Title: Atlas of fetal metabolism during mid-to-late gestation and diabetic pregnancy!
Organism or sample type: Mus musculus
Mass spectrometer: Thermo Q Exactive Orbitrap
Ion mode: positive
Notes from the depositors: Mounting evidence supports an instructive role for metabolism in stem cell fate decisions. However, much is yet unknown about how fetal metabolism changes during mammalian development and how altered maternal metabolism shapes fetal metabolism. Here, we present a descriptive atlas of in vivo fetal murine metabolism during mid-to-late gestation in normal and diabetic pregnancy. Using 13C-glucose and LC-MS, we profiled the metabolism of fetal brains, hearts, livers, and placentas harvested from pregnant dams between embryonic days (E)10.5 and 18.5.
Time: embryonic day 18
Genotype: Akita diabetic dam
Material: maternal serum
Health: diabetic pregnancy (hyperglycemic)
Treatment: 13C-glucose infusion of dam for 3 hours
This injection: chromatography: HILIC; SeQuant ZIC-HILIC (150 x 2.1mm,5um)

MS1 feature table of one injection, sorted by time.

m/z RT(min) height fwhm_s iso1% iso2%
182.081 3.45 2.2e4 45 - -
262.192 3.45 2.0e4 29 - -
313.982 3.45 1.8e4 23 - -
293.134 3.45 1.5e4 26 - -
187.096 3.45 1.4e4 32 - -
286.164 3.45 1.2e4 32 - -
217.117 3.50 1.2e5 57 - -
151.086 3.50 7.0e4 26 - -
257.112 3.50 5.8e4 38 - -
620.314 3.50 3.7e4 23 - -
228.268 3.50 3.4e4 48 - -
234.150 3.50 3.0e4 48 - -
268.103 3.50 2.9e4 42 - -
253.024 3.50 2.6e4 16 - -
339.099 3.50 2.6e4 16 - -
273.953 3.50 2.2e4 20 - -
197.068 3.50 2.2e4 20 - -
196.080 3.50 1.2e4 23 - -
220.117 3.55 3.8e5 51 9 -
256.165 3.55 9.7e4 125 - -
257.980 3.55 8.3e4 26 - -
248.069 3.55 7.8e4 20 - -
212.012 3.55 6.3e4 97 - -
156.041 3.55 5.9e4 20 - -
231.043 3.55 2.8e4 16 - -
217.081 3.55 2.7e4 67 - -
88.022 3.55 2.3e4 36 - -
227.102 3.55 1.9e4 83 - -
365.205 3.55 1.7e4 45 - -
290.268 3.55 1.2e4 16 - -
258.107 3.61 1.3e5 39 - -
124.039 3.61 9.1e4 39 - -
342.201 3.61 3.7e4 61 - -
267.096 3.61 2.7e4 29 - -
134.043 3.61 2.3e4 26 - -
340.102 3.61 1.9e4 26 - -
134.009 3.61 1.6e4 23 - -
135.026 3.61 1.5e4 13 - -
139.050 3.66 1.1e5 73 - -
242.113 3.66 8.0e4 38 - -
